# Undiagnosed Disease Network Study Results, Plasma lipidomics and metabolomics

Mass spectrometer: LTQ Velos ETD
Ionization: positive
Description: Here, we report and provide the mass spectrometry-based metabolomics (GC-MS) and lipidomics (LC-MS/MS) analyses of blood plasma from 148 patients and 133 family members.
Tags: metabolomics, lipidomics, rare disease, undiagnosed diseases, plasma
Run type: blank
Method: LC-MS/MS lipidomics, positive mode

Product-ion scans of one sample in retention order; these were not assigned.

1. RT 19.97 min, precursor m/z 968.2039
mz, Height
845.252, 31
860.567, 18
861.241, 100
880.240, 4
883.400, 3
907.921, 4
933.329, 5
949.788, 8
950.647, 13
951.451, 19

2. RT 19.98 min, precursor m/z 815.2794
mz, Height
726.388, 22
729.181, 46
755.635, 38
756.652, 43
757.691, 29
772.077, 26
781.792, 40
797.810, 70
798.633, 94
799.781, 100

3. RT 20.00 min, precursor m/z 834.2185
mz, Height
355.068, 3
711.084, 3
727.205, 7
773.637, 5
775.643, 3
785.294, 6
799.437, 4
815.276, 2
816.600, 27
817.406, 100

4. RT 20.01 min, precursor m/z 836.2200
mz, Height
713.247, 3
729.284, 6
760.125, 3
762.602, 2
787.207, 3
790.044, 2
801.370, 3
803.410, 3
818.105, 12
819.245, 100

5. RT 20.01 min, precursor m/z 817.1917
mz, Height
624.159, 16
697.157, 8
698.076, 32
711.302, 24
712.108, 100
727.176, 20
728.143, 84
786.156, 47
800.192, 31
802.048, 17

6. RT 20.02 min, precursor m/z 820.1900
mz, Height
626.131, 12
700.134, 35
713.274, 30
714.182, 100
728.286, 12
729.268, 22
730.199, 76
788.207, 47
801.754, 16
802.400, 39

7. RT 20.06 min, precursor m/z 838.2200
mz, Height
594.258, 5
607.314, 3
701.141, 4
708.513, 5
731.193, 4
778.682, 10
803.408, 4
805.262, 4
821.088, 100
821.913, 10

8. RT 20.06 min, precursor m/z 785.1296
mz, Height
149.045, 100
167.055, 18
184.073, 50
221.084, 71
225.043, 26
239.095, 29
281.051, 19
400.984, 35
534.969, 81
608.989, 31

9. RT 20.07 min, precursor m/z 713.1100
mz, Height
123.041, 11
149.045, 72
221.084, 41
400.984, 18
402.982, 19
460.952, 11
462.950, 30
534.970, 28
535.969, 26
536.969, 100

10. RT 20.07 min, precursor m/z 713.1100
mz, Height
221.040, 15
489.067, 16
491.085, 35
550.136, 10
551.058, 36
623.134, 11
624.220, 12
625.106, 100
653.564, 13
695.563, 15

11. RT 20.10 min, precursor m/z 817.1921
mz, Height
221.235, 6
534.990, 4
609.117, 6
623.036, 19
697.194, 31
711.118, 100
727.106, 87
785.160, 46
799.280, 35
800.977, 12

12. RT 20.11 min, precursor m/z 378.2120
mz, Height
97.124, 17
99.035, 22
113.137, 13
115.052, 15
123.109, 11
157.011, 12
318.188, 18
360.240, 46
361.255, 34
378.217, 100

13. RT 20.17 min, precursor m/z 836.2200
mz, Height
461.315, 4
636.559, 4
706.554, 6
729.227, 6
776.503, 10
777.661, 8
787.282, 7
817.851, 16
819.126, 100
821.759, 5

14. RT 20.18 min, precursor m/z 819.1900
mz, Height
625.217, 20
689.687, 30
699.136, 52
713.269, 100
729.196, 84
759.620, 36
787.196, 54
800.826, 31
801.557, 91
802.595, 24

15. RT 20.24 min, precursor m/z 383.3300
mz, Height
123.086, 9
137.177, 8
253.164, 18
295.220, 18
309.199, 7
323.271, 27
325.239, 10
337.331, 12
347.373, 9
365.264, 100

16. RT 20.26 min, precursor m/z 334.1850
mz, Height
99.088, 22
101.109, 21
109.097, 21
113.115, 18
171.158, 26
215.174, 22
274.172, 23
299.214, 21
316.310, 79
317.145, 100

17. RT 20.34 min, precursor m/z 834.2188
mz, Height
149.044, 23
223.063, 31
225.043, 21
281.051, 52
285.009, 34
299.061, 38
355.070, 100
359.027, 20
657.900, 33
745.971, 20

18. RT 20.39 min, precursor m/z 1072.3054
mz, Height
281.132, 12
340.998, 14
355.094, 59
371.165, 15
429.126, 47
445.132, 13
503.102, 45
577.124, 13
1036.063, 16
1037.304, 100

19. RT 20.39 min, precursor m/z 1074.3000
mz, Height
355.038, 41
356.208, 13
357.068, 15
429.159, 29
430.033, 12
503.163, 19
504.137, 10
505.144, 15
1038.420, 34
1039.275, 100

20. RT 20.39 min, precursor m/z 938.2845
mz, Height
149.044, 20
223.063, 16
237.079, 72
266.999, 13
281.050, 26
285.009, 36
299.062, 21
341.018, 41
355.069, 100
359.028, 39

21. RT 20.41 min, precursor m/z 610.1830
mz, Height
149.045, 15
221.084, 30
239.095, 11
266.999, 8
281.051, 18
285.009, 24
299.062, 16
355.070, 100
400.985, 14
415.037, 11

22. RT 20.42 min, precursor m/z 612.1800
mz, Height
149.045, 24
221.084, 34
223.081, 14
281.051, 17
285.009, 24
287.006, 16
355.070, 66
356.070, 47
357.068, 100
402.983, 17

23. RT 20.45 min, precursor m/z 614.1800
mz, Height
149.045, 22
221.084, 23
223.080, 24
283.048, 16
287.007, 22
355.070, 24
356.070, 35
357.067, 100
358.067, 56
359.065, 53

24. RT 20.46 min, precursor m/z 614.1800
mz, Height
283.081, 4
355.132, 23
356.195, 39
357.158, 100
358.112, 59
359.102, 51
373.163, 5
580.279, 4
581.202, 10
597.259, 6

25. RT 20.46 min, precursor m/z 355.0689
mz, Height
267.011, 100
268.980, 11
284.998, 36
337.187, 2
339.110, 8

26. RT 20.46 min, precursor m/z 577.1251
mz, Height
149.045, 63
221.084, 100
239.094, 33
281.051, 45
285.009, 34
299.061, 39
355.069, 57
400.984, 61
415.037, 26
418.995, 22

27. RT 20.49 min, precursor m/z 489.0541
mz, Height
91.074, 1
147.066, 3
149.045, 21
167.055, 2
326.958, 1
342.135, 2
342.833, 1
400.984, 100
418.995, 37
489.053, 5

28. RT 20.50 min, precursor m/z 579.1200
mz, Height
221.076, 74
222.160, 37
223.059, 33
281.026, 28
283.100, 27
355.040, 50
356.169, 30
357.085, 100
417.090, 52
491.037, 38

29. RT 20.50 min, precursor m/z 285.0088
mz, Height
123.025, 38
148.949, 39
156.828, 43
285.008, 100

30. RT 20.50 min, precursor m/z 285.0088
mz, Height
154.168, 14
154.976, 13
169.190, 10
176.984, 6
226.269, 8
243.111, 8
248.167, 6
267.055, 36
267.968, 8
269.051, 100

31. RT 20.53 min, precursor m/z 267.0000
mz, Height
250.968, 1
251.975, 1
253.954, 1
266.999, 100

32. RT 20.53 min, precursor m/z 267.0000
mz, Height
123.154, 45
169.175, 100
181.038, 40
203.250, 34
207.152, 25
209.154, 48
221.203, 46
225.127, 27
231.289, 27
251.085, 26

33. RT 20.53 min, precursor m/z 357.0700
mz, Height
91.057, 2
266.999, 9
267.999, 12
268.996, 20
270.975, 2
285.009, 25
286.009, 36
287.006, 66
341.034, 3
357.067, 100

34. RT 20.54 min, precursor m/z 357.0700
mz, Height
267.046, 22
268.023, 23
269.015, 100
270.042, 5
271.028, 9
285.078, 8
286.234, 10
287.087, 32
340.225, 5
341.057, 8

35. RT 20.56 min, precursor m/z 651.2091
mz, Height
393.312, 31
423.197, 32
521.283, 48
537.230, 33
563.270, 49
591.402, 64
593.250, 73
632.650, 34
633.498, 100
634.528, 32

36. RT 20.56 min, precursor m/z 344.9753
mz, Height
201.082, 8
213.188, 10
271.270, 13
283.337, 10
284.299, 12
285.239, 22
303.841, 15
313.342, 7
327.295, 100
328.280, 21

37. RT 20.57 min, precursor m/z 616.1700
mz, Height
149.045, 14
151.041, 15
223.081, 29
287.006, 20
289.003, 15
357.068, 58
358.067, 57
359.065, 100
360.065, 39
361.063, 26

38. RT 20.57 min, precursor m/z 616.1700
mz, Height
355.194, 5
356.111, 12
357.122, 52
358.123, 54
359.085, 100
360.093, 39
361.108, 32
375.176, 5
583.276, 13
599.272, 7

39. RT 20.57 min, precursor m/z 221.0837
mz, Height
73.100, 12
113.139, 19
119.007, 9
133.156, 13
147.155, 8
149.188, 13
161.092, 20
164.911, 13
179.193, 24
203.205, 100

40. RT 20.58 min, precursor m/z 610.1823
mz, Height
149.045, 16
221.084, 29
239.095, 11
266.999, 8
281.051, 18
285.009, 23
299.061, 15
355.070, 100
400.984, 14
415.036, 11

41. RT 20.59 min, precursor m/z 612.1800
mz, Height
149.045, 23
221.084, 39
281.051, 16
285.009, 23
287.006, 19
299.061, 15
355.070, 69
356.070, 47
357.067, 100
402.982, 18

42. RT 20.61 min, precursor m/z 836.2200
mz, Height
699.023, 2
713.240, 2
729.248, 10
787.273, 3
801.340, 10
802.769, 3
803.391, 3
817.333, 4
818.673, 34
819.331, 100

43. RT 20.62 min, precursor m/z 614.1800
mz, Height
149.045, 21
221.084, 22
223.080, 27
283.048, 20
287.006, 25
355.070, 22
356.070, 29
357.067, 100
358.067, 50
359.065, 58

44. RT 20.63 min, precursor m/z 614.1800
mz, Height
223.113, 4
283.075, 5
355.114, 18
356.145, 29
357.116, 100
358.081, 48
359.061, 65
373.240, 5
581.198, 8
597.071, 11

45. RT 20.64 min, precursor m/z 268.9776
mz, Height
103.027, 2
109.101, 3
216.032, 3
223.160, 2
239.266, 2
268.978, 100

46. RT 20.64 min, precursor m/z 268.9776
mz, Height
111.110, 5
123.117, 16
137.123, 9
181.196, 16
209.164, 17
211.178, 8
223.128, 18
227.201, 8
233.239, 51
251.129, 100

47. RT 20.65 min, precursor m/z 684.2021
mz, Height
149.045, 100
221.084, 99
225.043, 40
239.094, 44
341.017, 38
355.070, 35
359.028, 36
400.984, 73
418.995, 26
475.002, 47

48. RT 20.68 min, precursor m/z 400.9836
mz, Height
199.107, 17
283.191, 10
299.133, 43
300.170, 100
301.161, 18
311.296, 49
365.368, 13
382.344, 24
383.260, 48
385.987, 10

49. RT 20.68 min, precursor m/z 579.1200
mz, Height
357.072, 25
417.145, 23
491.316, 21
519.539, 25
521.375, 32
543.372, 19
560.568, 24
561.470, 100
562.426, 21
570.312, 22

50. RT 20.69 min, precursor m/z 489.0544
mz, Height
123.080, 5
133.086, 4
149.045, 18
181.082, 4
267.836, 4
317.105, 7
335.114, 9
400.984, 100
418.995, 37
489.055, 4

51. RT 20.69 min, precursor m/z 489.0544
mz, Height
317.209, 11
377.037, 8
401.025, 100
429.343, 8
431.250, 6
453.261, 6
470.540, 12
471.369, 45
472.326, 11
480.854, 24

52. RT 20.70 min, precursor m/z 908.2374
mz, Height
223.063, 25
225.043, 14
266.999, 10
281.051, 34
285.009, 31
299.061, 29
341.018, 32
355.070, 100
359.028, 31
429.088, 12

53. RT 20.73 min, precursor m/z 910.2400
mz, Height
223.063, 40
225.043, 29
281.051, 46
285.009, 46
299.061, 48
341.018, 32
355.069, 100
356.070, 52
357.067, 59
359.028, 44

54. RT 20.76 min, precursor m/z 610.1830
mz, Height
149.045, 16
221.084, 29
239.095, 11
266.999, 8
281.051, 18
285.009, 24
299.061, 17
355.070, 100
400.984, 13
415.036, 10

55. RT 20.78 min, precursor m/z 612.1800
mz, Height
149.045, 25
221.084, 37
281.051, 15
285.009, 24
287.006, 18
299.061, 14
355.070, 71
356.070, 47
357.067, 100
402.982, 18

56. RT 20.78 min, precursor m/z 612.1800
mz, Height
221.093, 4
281.058, 3
283.242, 5
355.112, 68
356.121, 44
357.123, 100
371.158, 7
373.163, 5
579.209, 9
595.368, 10

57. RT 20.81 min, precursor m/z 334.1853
mz, Height
97.085, 23
101.073, 27
113.052, 17
115.128, 21
157.038, 20
169.115, 21
215.185, 25
274.207, 17
316.204, 92
317.201, 100

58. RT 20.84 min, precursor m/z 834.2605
mz, Height
149.045, 45
163.040, 24
281.052, 30
288.361, 22
299.060, 31
322.246, 23
345.928, 23
355.071, 100
513.957, 22
699.507, 22

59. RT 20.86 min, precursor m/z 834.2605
mz, Height
281.133, 29
341.135, 20
355.046, 100
371.073, 70
429.061, 86
445.132, 58
503.236, 25
519.160, 16
816.659, 19
817.526, 37

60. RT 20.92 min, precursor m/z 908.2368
mz, Height
223.063, 19
225.043, 12
266.999, 11
281.051, 33
285.009, 32
299.061, 27
341.017, 30
355.069, 100
359.028, 31
429.088, 11

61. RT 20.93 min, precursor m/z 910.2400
mz, Height
223.063, 29
281.051, 35
285.009, 38
299.061, 33
341.017, 32
355.070, 100
356.070, 48
357.068, 55
359.028, 33
361.027, 15

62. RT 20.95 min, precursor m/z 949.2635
mz, Height
719.470, 4
818.573, 5
835.035, 6
845.191, 25
888.342, 5
889.201, 8
912.979, 4
930.723, 12
931.772, 30
933.155, 100

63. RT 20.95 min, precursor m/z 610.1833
mz, Height
149.045, 19
221.084, 34
239.095, 13
266.999, 11
281.051, 21
285.009, 32
299.061, 19
355.069, 100
400.984, 17
415.036, 10

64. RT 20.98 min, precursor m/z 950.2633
mz, Height
620.416, 6
821.689, 7
845.607, 6
847.325, 13
891.094, 18
891.949, 8
915.700, 8
932.966, 21
933.880, 18
935.240, 100

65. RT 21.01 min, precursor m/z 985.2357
mz, Height
731.733, 40
901.494, 33
926.024, 34
926.840, 49
941.697, 27
942.450, 29
950.675, 60
967.904, 46
968.793, 100
969.797, 47

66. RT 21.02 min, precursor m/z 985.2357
mz, Height
653.391, 41
753.606, 32
755.669, 32
799.417, 33
855.687, 54
912.080, 38
925.580, 43
950.328, 43
966.957, 69
967.861, 100

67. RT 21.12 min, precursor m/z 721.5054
mz, Height
574.570, 26
591.300, 37
605.368, 30
633.550, 39
647.602, 34
661.547, 57
663.367, 35
694.694, 23
703.491, 100
704.420, 29

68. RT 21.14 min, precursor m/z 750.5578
mz, Height
283.273, 17
620.427, 23
662.521, 13
663.489, 97
690.575, 21
706.525, 16
714.551, 16
715.463, 18
732.413, 100
733.648, 39

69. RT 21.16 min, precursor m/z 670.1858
mz, Height
149.045, 32
221.084, 44
225.043, 32
239.095, 18
281.051, 18
285.009, 22
341.018, 100
355.070, 70
359.028, 99
429.088, 40

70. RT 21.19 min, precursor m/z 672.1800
mz, Height
149.045, 65
221.084, 64
341.017, 100
342.018, 61
343.015, 92
355.069, 72
357.067, 63
359.028, 100
360.028, 62
361.026, 91

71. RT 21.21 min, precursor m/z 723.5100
mz, Height
593.155, 16
608.504, 10
635.507, 7
662.660, 10
663.538, 69
664.509, 100
665.295, 7
704.612, 18
705.521, 67
706.584, 45

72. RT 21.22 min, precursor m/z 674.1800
mz, Height
149.045, 46
223.081, 36
343.015, 100
344.016, 43
345.013, 40
357.068, 67
361.026, 92
362.025, 43
363.023, 46
431.087, 39

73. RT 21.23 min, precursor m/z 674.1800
mz, Height
343.055, 11
357.071, 16
358.115, 8
359.064, 10
429.122, 15
430.123, 23
431.118, 100
432.113, 48
433.096, 92
656.598, 7

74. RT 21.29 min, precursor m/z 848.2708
mz, Height
149.045, 11
223.063, 13
267.000, 11
281.051, 29
285.009, 36
299.061, 25
341.018, 35
355.070, 100
359.028, 32
429.088, 12

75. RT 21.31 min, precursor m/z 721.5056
mz, Height
283.306, 43
533.472, 28
575.328, 31
591.503, 38
607.413, 20
633.513, 19
661.577, 58
663.499, 39
703.319, 100
704.406, 27

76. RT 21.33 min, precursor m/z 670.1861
mz, Height
149.045, 31
221.084, 43
225.043, 31
239.095, 17
281.051, 17
285.009, 23
341.018, 100
355.070, 75
359.028, 97
429.088, 40

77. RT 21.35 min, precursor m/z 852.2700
mz, Height
356.159, 41
357.058, 63
371.103, 47
372.107, 67
373.114, 95
374.089, 40
431.129, 40
447.192, 100
448.165, 53
449.236, 44

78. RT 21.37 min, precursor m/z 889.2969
mz, Height
585.447, 19
645.541, 26
759.730, 55
801.814, 21
815.720, 20
829.149, 55
829.823, 46
831.138, 50
871.127, 100
871.892, 62

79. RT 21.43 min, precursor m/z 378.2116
mz, Height
101.109, 23
111.122, 24
115.126, 35
123.149, 24
141.164, 20
248.208, 30
318.106, 48
343.260, 21
360.320, 100
361.234, 87

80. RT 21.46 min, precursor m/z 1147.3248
mz, Height
282.141, 7
340.981, 8
355.208, 21
356.190, 14
429.125, 18
430.142, 10
431.129, 11
447.215, 7
503.324, 8
1113.318, 100

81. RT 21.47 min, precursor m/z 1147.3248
mz, Height
341.098, 12
342.230, 10
355.197, 20
429.133, 37
430.144, 10
504.144, 9
1094.990, 8
1110.385, 23
1111.584, 41
1112.478, 100

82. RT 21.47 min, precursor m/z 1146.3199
mz, Height
281.055, 9
341.117, 8
355.118, 40
429.037, 68
445.133, 13
503.134, 23
519.104, 8
1109.730, 23
1110.785, 46
1111.393, 100

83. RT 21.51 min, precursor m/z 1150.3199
mz, Height
356.337, 17
431.244, 23
487.103, 26
709.427, 18
714.363, 16
746.538, 16
996.896, 16
1099.200, 51
1114.165, 24
1115.342, 100

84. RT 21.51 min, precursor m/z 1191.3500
mz, Height
617.219, 44
670.014, 63
767.674, 100
987.052, 86
1019.244, 43
1031.665, 66
1045.127, 45
1058.299, 39
1103.386, 42
1106.401, 78

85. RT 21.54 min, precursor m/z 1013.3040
mz, Height
355.228, 28
429.107, 39
431.168, 19
445.193, 13
503.055, 23
504.262, 22
505.158, 35
964.715, 43
965.371, 100
979.436, 21

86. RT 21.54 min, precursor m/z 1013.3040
mz, Height
281.055, 19
355.042, 37
356.136, 16
429.115, 49
430.081, 41
503.104, 48
504.200, 38
963.776, 41
964.419, 100
978.329, 21

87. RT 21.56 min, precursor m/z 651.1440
mz, Height
149.045, 96
221.084, 100
225.043, 38
239.095, 38
341.018, 32
355.070, 28
359.028, 31
400.984, 63
418.994, 24
475.003, 25

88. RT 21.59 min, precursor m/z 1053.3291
mz, Height
590.520, 19
623.338, 13
705.797, 20
892.229, 17
966.259, 100
972.873, 13
992.062, 12
995.519, 17
1036.152, 36
1037.050, 39

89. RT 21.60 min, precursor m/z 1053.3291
mz, Height
757.217, 15
831.269, 13
891.265, 16
965.065, 100
968.367, 25
990.378, 13
992.860, 20
993.888, 16
1035.455, 50
1036.144, 24

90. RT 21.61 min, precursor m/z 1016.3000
mz, Height
355.073, 13
429.125, 12
430.250, 15
431.142, 34
505.162, 25
507.202, 16
966.654, 25
967.434, 100
980.718, 12
998.904, 13

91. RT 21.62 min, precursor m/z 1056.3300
mz, Height
677.893, 18
769.374, 25
890.126, 32
924.010, 23
950.158, 26
967.380, 22
968.357, 100
996.094, 33
1038.143, 48
1039.810, 36

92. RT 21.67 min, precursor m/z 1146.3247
mz, Height
713.460, 26
833.029, 21
848.259, 25
929.773, 32
957.939, 55
990.614, 40
1027.282, 25
1059.394, 51
1103.867, 100
1120.007, 27

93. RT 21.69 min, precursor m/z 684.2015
mz, Height
149.045, 34
221.084, 50
225.043, 34
239.095, 18
281.051, 19
285.009, 22
341.018, 100
355.070, 74
359.028, 96
429.088, 46

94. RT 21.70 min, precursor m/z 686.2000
mz, Height
149.045, 65
221.084, 74
341.018, 99
343.015, 98
355.070, 72
357.068, 77
359.028, 100
360.028, 60
361.026, 97
431.087, 60

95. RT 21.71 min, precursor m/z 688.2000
mz, Height
149.045, 52
221.084, 48
342.017, 43
343.015, 100
344.015, 50
357.067, 75
360.028, 45
361.026, 96
362.026, 45
431.087, 42

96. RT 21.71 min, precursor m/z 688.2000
mz, Height
343.055, 14
356.127, 8
357.123, 20
358.086, 10
359.063, 10
429.142, 18
430.215, 37
431.141, 100
432.118, 67
433.110, 78

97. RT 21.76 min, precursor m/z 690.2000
mz, Height
223.080, 51
343.015, 90
344.015, 72
345.013, 84
357.067, 66
358.068, 63
359.064, 75
361.026, 100
362.026, 80
363.022, 93

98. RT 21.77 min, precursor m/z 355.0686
mz, Height
267.028, 100
269.016, 10
285.037, 35
295.335, 1
337.205, 2
339.049, 8

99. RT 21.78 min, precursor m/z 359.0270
mz, Height
213.155, 17
269.122, 71
270.127, 51
271.035, 100
271.912, 22
287.084, 18
288.096, 20
299.164, 46
313.366, 22
341.243, 100

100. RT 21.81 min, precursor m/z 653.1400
mz, Height
221.147, 51
241.161, 42
297.128, 60
354.996, 61
357.181, 65
431.235, 38
491.063, 46
565.173, 57
635.541, 100
636.461, 51
